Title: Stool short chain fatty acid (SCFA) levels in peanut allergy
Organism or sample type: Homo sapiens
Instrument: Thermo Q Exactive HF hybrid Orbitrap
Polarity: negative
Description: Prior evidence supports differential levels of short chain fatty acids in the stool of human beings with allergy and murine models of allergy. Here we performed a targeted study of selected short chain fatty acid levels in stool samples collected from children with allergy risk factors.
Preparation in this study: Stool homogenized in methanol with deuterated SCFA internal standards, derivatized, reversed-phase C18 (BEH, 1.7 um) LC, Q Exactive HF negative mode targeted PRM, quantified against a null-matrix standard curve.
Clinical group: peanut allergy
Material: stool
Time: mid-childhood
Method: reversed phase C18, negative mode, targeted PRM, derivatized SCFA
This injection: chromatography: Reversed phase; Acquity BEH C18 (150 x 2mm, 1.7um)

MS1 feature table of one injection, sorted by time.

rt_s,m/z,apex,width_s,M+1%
600,336.1761,7.7e3,6,-
600,424.0995,4.4e3,2,-
600,396.1182,4.2e3,2,-
600,384.1572,4.1e3,2,-
600,251.1265,1.4e4,3,-
600,157.8712,5.7e3,2,-
600,171.8314,5.0e3,3,-
600,322.8935,4.4e3,16,-
600,183.0269,4.3e3,25,-
600,297.0621,4.3e3,4,-
600,314.8511,4.0e3,4,-
600,199.0972,3.7e3,17,-
601,196.9465,1.3e4,18,-
601,345.1558,5.8e3,4,-
601,345.1715,8.1e3,6,-
601,321.9429,4.9e3,44,-
601,399.0012,4.6e3,3,-
601,355.8622,4.6e3,6,-
601,345.8646,4.4e3,39,-
601,329.1762,1.5e4,3,29
601,307.0874,7.5e3,3,-
601,375.1817,6.2e3,3,-
601,200.9328,4.4e3,15,-
602,427.8588,5.1e3,63,-
602,421.0806,9.1e3,2,-
602,353.0929,6.5e3,3,-
602,171.8312,5.7e3,1,-
602,198.9662,3.8e3,8,-
602,332.9324,3.7e3,5,-
602,218.8536,4.5e3,14,-
602,191.1073,3.7e3,4,-
603,327.1914,5.0e3,27,-
603,287.9130,4.0e3,3,-
603,165.8937,3.9e3,8,-
603,344.2293,6.9e3,3,-
603,171.8311,6.1e3,2,-
603,273.9236,5.0e3,48,-
603,227.9817,3.9e3,12,-
603,369.1381,3.8e3,2,-
603,256.9393,6.2e3,12,-
604,157.8714,5.2e3,5,-
604,351.9011,4.5e3,12,-
604,226.9007,3.7e3,5,-
604,443.1690,5.5e3,2,-
604,381.1358,5.9e3,3,-
604,239.1287,4.0e3,16,-
605,314.1517,9.9e3,4,-
605,192.9452,4.3e3,9,-
605,210.0961,1.9e4,5,-
605,171.8312,4.9e3,2,-
605,393.1359,4.5e3,7,-
605,315.8336,4.1e3,10,-
605,208.9606,4.1e3,3,-
606,450.0940,7.8e3,3,-
606,297.2442,5.7e3,15,-
606,227.1287,4.4e3,14,-
606,258.9363,4.1e3,6,-
606,154.9320,3.8e3,15,-
606,444.8915,5.9e3,5,-
606,376.2016,5.5e3,3,-
606,159.1019,4.2e3,15,-
606,156.8942,4.2e3,13,-
606,215.9300,1.6e4,3,-
606,426.1175,1.5e4,3,-
606,338.8260,1.4e4,4,-
606,217.9280,1.4e4,3,-
606,324.0896,7.5e3,5,-
606,329.9233,6.5e3,3,-
606,489.8715,5.4e3,62,-
606,257.8568,4.0e3,3,-
607,342.8217,1.2e4,4,-
607,395.1514,7.8e3,20,-
607,331.9214,5.6e3,3,-
607,256.1019,4.4e3,3,-
607,444.0779,1.2e4,3,-
607,300.1523,8.0e3,21,-
607,165.0428,7.5e3,3,-
607,343.1225,6.7e3,6,-
607,427.1114,5.8e3,44,-
607,323.9007,4.5e3,10,-
607,341.0952,6.6e3,3,-
607,222.8990,4.9e3,82,-
608,330.0847,1.9e4,3,-
608,419.1119,1.5e4,3,21
608,235.8620,9.5e3,9,-
608,183.0269,3.8e3,11,-
608,352.8725,3.7e3,6,-
608,299.1603,9.7e3,26,-
608,355.1121,9.6e3,29,-
608,297.0617,5.9e3,17,-
608,180.9293,4.6e3,33,-
608,382.1311,4.4e3,20,-
608,227.0421,4.4e3,3,-
608,423.1466,4.4e3,3,-
608,162.9817,3.7e3,9,-
608,357.1091,4.7e3,7,-
608,258.9364,4.2e3,2,-
608,332.9322,4.1e3,2,-
608,294.9858,3.9e3,14,-
609,338.1918,1.5e4,2,-
609,187.9339,4.0e3,13,-
609,355.1953,2.4e4,14,-
609,361.9551,7.6e3,3,-
609,335.1730,7.5e3,3,-
609,339.1275,5.1e3,3,-
609,185.0062,4.2e3,33,-
609,290.8989,3.8e3,2,-
609,366.1442,1.6e4,25,-
609,482.2052,1.4e4,3,26
609,235.9920,6.3e3,2,-
609,269.1398,4.3e3,6,-
609,466.8745,3.8e3,9,-
609,299.1867,3.8e3,9,-
610,157.8716,5.2e3,3,-
610,363.9530,4.9e3,2,-
610,159.8931,4.0e3,32,-
610,378.0495,8.2e3,3,-
610,423.2873,7.2e3,3,-
610,356.1987,5.2e3,11,-
610,234.1581,4.9e3,64,-
610,289.0907,4.7e3,4,-
611,309.1712,3.7e3,3,-
611,195.9242,4.0e3,8,-
611,433.1283,1.6e4,44,-
611,397.0787,5.1e3,28,-
611,171.8309,4.4e3,5,-
612,243.1238,5.7e3,12,-
612,169.0863,5.5e3,7,-
612,191.1073,4.3e3,6,-
612,248.8999,4.2e3,5,-
612,301.0580,8.6e3,3,-
612,317.1085,5.9e3,2,-
612,157.8715,4.7e3,2,-
612,210.9833,4.4e3,3,-
612,161.9129,4.0e3,9,-
612,173.1177,3.9e3,3,-
613,157.8712,5.3e3,2,-
613,181.9169,4.1e3,7,-
613,237.8975,3.9e3,10,-
613,325.1119,7.3e3,5,-
613,255.1062,6.3e3,5,-
613,488.0816,5.7e3,31,-
613,341.9060,3.7e3,3,-
614,443.0965,4.7e3,2,-
614,423.2871,8.6e3,2,-
614,171.8312,5.0e3,4,-
614,299.1325,4.7e3,4,-
614,367.1366,4.5e3,10,-
614,369.1381,4.3e3,8,-
614,295.8821,4.1e3,4,-
614,221.0818,4.1e3,3,-
614,271.1918,5.9e3,8,-
614,205.0867,4.9e3,8,-
615,299.1603,1.1e4,12,-
615,320.0503,9.1e3,3,-
615,157.8714,5.3e3,3,-
615,200.9328,3.9e3,14,-
615,331.1919,6.6e3,3,-
615,228.9602,4.3e3,6,-
615,460.0868,4.3e3,18,-
615,329.1600,3.8e3,5,-
615,482.2051,1.5e4,2,26
615,356.8882,3.9e3,2,-
616,393.8500,4.0e3,8,-
616,381.1359,9.5e3,4,-
616,287.1868,3.9e3,2,-
616,385.8740,3.9e3,3,-
616,161.0348,1.2e4,3,-
616,150.9461,4.8e3,32,-
616,452.1848,1.6e4,3,-
616,374.1684,5.4e3,3,-
616,157.8713,5.2e3,4,-
616,480.2722,4.6e3,2,-
616,315.8336,4.1e3,12,-
616,382.8618,3.9e3,4,-
617,401.1874,5.3e3,2,-
617,268.8687,4.6e3,28,-
617,210.9833,4.3e3,27,-
617,343.1589,4.1e3,2,-
617,319.8882,3.7e3,5,-
617,290.8989,3.7e3,7,-
617,335.1729,1.8e4,3,-
617,187.1334,4.7e3,18,-
617,449.1660,4.6e3,2,-
617,443.1439,4.3e3,2,-
617,379.9223,3.9e3,10,-
618,278.1879,6.9e3,43,-
618,171.8311,5.5e3,3,-
618,182.9880,4.8e3,9,-
618,219.9310,4.5e3,2,-
618,378.8498,3.7e3,2,-
618,217.9627,8.9e3,4,-
618,183.9126,4.8e3,9,-
618,434.9393,5.2e3,2,-
618,316.8913,4.1e3,2,-
618,219.9596,4.0e3,2,-
618,330.9590,9.7e3,3,-
618,310.1241,6.0e3,3,-
618,324.8592,5.0e3,12,-
618,157.8714,5.0e3,4,-
618,378.1115,4.7e3,2,-
618,351.9011,4.6e3,27,-
619,160.8919,5.0e3,25,-
619,295.8820,4.3e3,1,-
619,314.8511,3.9e3,22,-
619,264.1185,7.9e3,3,-
619,195.9250,4.0e3,4,-
619,341.1963,4.0e3,14,-
619,318.0926,1.3e4,3,-
619,196.9465,1.3e4,5,-
619,235.8611,9.3e3,10,-
619,432.0856,6.2e3,3,-
619,285.1711,6.1e3,3,-
619,370.1637,5.8e3,2,-
619,377.2734,5.1e3,27,-
619,185.0814,4.3e3,21,-
619,393.1360,3.8e3,6,-
619,432.8657,4.1e3,10,-
619,191.1073,3.9e3,9,-
619,166.9260,3.8e3,2,-
620,218.9694,7.2e3,1,-
620,171.8312,6.8e3,4,-
620,315.0739,4.5e3,3,-
620,207.8772,3.7e3,9,-
620,232.7639,3.7e3,10,-
620,166.0502,1.3e4,12,-
620,419.0754,4.5e3,2,-
620,387.1151,4.3e3,15,-
620,334.8809,3.8e3,12,-
620,222.9155,4.1e3,4,-
621,437.1084,8.8e3,2,-
621,386.1113,4.5e3,3,-
621,357.1381,1.4e4,12,-
621,425.1644,1.0e4,3,-
621,213.1494,9.5e3,6,-
621,369.1210,8.6e3,3,-
621,269.1398,4.3e3,3,-
621,387.1351,6.5e3,3,-
621,459.1346,4.7e3,3,-
621,465.1512,1.7e4,3,28
621,283.1013,4.3e3,7,-
621,168.8356,3.7e3,6,-
622,411.1871,6.9e3,3,-
622,386.1727,9.0e3,3,-
622,353.1433,4.2e3,8,-
622,357.1558,4.0e3,4,-
622,356.8882,3.9e3,15,-
622,185.0062,3.7e3,22,-
623,171.8310,6.8e3,1,-
623,315.1606,5.1e3,3,-
623,343.1589,4.3e3,32,-
623,253.1447,3.9e3,3,-
623,215.0512,1.5e4,4,-
623,261.9199,4.8e3,45,-
623,420.1684,1.6e4,2,-
623,235.9895,9.9e3,9,-
623,215.1650,6.3e3,5,-
623,327.2181,3.8e3,2,-
624,171.8312,5.3e3,2,-
624,185.0742,4.2e3,4,-
624,173.1177,1.4e4,5,-
624,157.8716,5.6e3,4,-
624,298.1529,4.9e3,6,-
625,261.1891,5.0e3,3,-
625,393.1359,5.6e3,3,-
625,323.9008,4.4e3,16,-
625,200.9328,3.7e3,3,-
625,250.0471,4.8e3,2,-
625,379.0802,8.0e3,3,-
625,371.1902,6.1e3,4,-
625,415.1016,5.4e3,3,-
625,493.0733,4.6e3,2,-
626,227.9818,3.7e3,32,-
626,432.8657,4.3e3,16,-
626,235.8614,9.6e3,4,-
626,171.8313,5.9e3,4,-
626,322.8935,4.6e3,7,-
627,421.1722,6.6e3,6,-
627,365.8894,4.9e3,13,-
627,195.9242,4.1e3,22,-
627,157.8715,5.0e3,4,-
627,228.9940,4.5e3,27,-
627,492.8063,4.1e3,4,-
628,235.8638,4.7e3,2,-
628,454.8504,3.7e3,5,-
628,183.9127,4.0e3,4,-
628,157.8715,5.1e3,3,-
628,297.2441,4.1e3,9,-
628,252.8837,4.1e3,40,-
628,273.9237,4.0e3,9,-
629,299.1867,8.6e3,8,-
629,221.0818,7.0e3,5,-
629,334.1210,2.2e4,3,18
629,448.1141,4.5e3,3,-
629,237.9076,3.7e3,7,-
629,171.8312,6.5e3,2,-
629,392.8700,3.7e3,3,-
630,319.1555,6.4e3,4,-
630,293.1797,4.0e3,3,-
630,447.1276,1.1e4,3,-
630,200.9329,3.9e3,2,-
630,313.1758,4.4e3,2,-
630,385.1697,3.9e3,4,-
631,312.8366,4.4e3,21,-
631,447.8089,3.9e3,9,-
631,259.8562,4.7e3,13,-
631,186.9335,4.0e3,9,-
631,171.8313,7.6e3,2,-
631,287.2232,4.3e3,4,-
631,187.9339,4.1e3,22,-
631,451.1310,3.7e3,7,-
632,371.1902,8.7e3,3,-
632,186.9138,4.6e3,73,-
632,284.9250,4.8e3,9,-
632,465.1025,4.9e3,3,-
632,157.8716,4.8e3,3,-
632,174.0014,4.4e3,55,-
633,369.1381,7.4e3,7,-
633,411.8941,4.5e3,23,-
633,253.1447,4.1e3,5,-
633,160.9147,3.9e3,7,-
633,171.8313,5.7e3,2,-
633,378.8499,3.8e3,2,-
634,289.1061,1.4e4,4,-
634,221.1182,8.2e3,3,-
634,261.1890,4.5e3,2,-
634,393.1359,7.6e3,8,-
634,321.9430,4.3e3,5,-
634,222.9155,3.7e3,3,-
634,357.0937,6.0e3,4,-
634,157.8712,4.5e3,5,-
634,188.9326,4.0e3,13,-
635,449.1234,7.5e3,3,-
635,174.9150,5.3e3,3,-
635,254.9058,4.6e3,24,-
635,239.1287,4.1e3,2,-
635,159.1019,3.8e3,15,-
636,171.8311,6.9e3,3,-
636,347.0571,3.9e3,2,-
636,457.1847,6.8e3,2,-
636,380.1600,3.7e3,4,-
636,207.9844,4.0e3,21,-
637,346.1777,9.8e3,3,-
637,388.8592,5.1e3,32,-
637,369.1572,1.2e4,3,-
637,495.3182,1.1e4,14,-
637,325.2888,9.3e3,11,-
637,174.9967,6.5e3,21,-
637,319.8882,5.2e3,1,-
637,159.9384,4.2e3,27,-
637,318.9526,4.1e3,3,-
637,244.9478,4.1e3,5,-
637,324.8825,4.5e3,67,-
637,322.8935,4.1e3,9,-
638,270.0888,1.3e4,3,-
638,486.1693,7.4e3,4,-
638,161.9129,4.3e3,20,-
638,174.9258,3.9e3,22,-
638,453.2865,1.8e4,3,29
638,305.1188,1.5e4,3,-
638,351.0889,1.3e4,4,-
638,174.9147,6.0e3,4,-
638,171.8312,5.8e3,2,-
638,364.1133,4.0e3,3,-
638,227.1288,2.3e4,4,-
638,157.8716,5.7e3,4,-
638,365.8895,4.1e3,4,-
639,290.1977,4.9e3,8,-
639,209.8335,4.5e3,42,-
639,419.1119,4.0e3,2,-
639,285.0972,7.0e3,4,-
639,397.2236,5.9e3,3,-
639,232.7640,4.2e3,14,-
639,417.9256,4.1e3,2,-
639,463.8964,3.7e3,7,-
639,180.9299,4.2e3,8,-
639,458.8622,3.8e3,17,-
639,243.1602,1.8e4,4,-
639,297.0474,1.2e4,3,-
639,171.8313,5.6e3,2,-
639,445.8320,4.3e3,6,-
639,154.9320,3.7e3,10,-
640,315.0583,1.1e4,3,-
640,329.2336,5.4e3,5,-
640,466.8745,3.9e3,33,-
640,341.1962,4.5e3,24,-
640,284.9250,4.2e3,11,-
640,382.9932,8.5e3,3,-
640,171.8307,6.2e3,4,-
640,185.0062,3.7e3,2,-
641,311.1328,1.6e4,8,-
641,280.0442,7.5e3,3,-
641,162.9817,3.8e3,4,-
641,320.0811,2.3e4,3,19
641,262.1200,1.3e4,3,-
641,449.1201,8.4e3,3,-
641,330.1099,4.2e3,3,-
641,230.7663,4.2e3,3,-
641,409.1330,4.0e3,2,-
641,341.1431,3.9e3,6,-
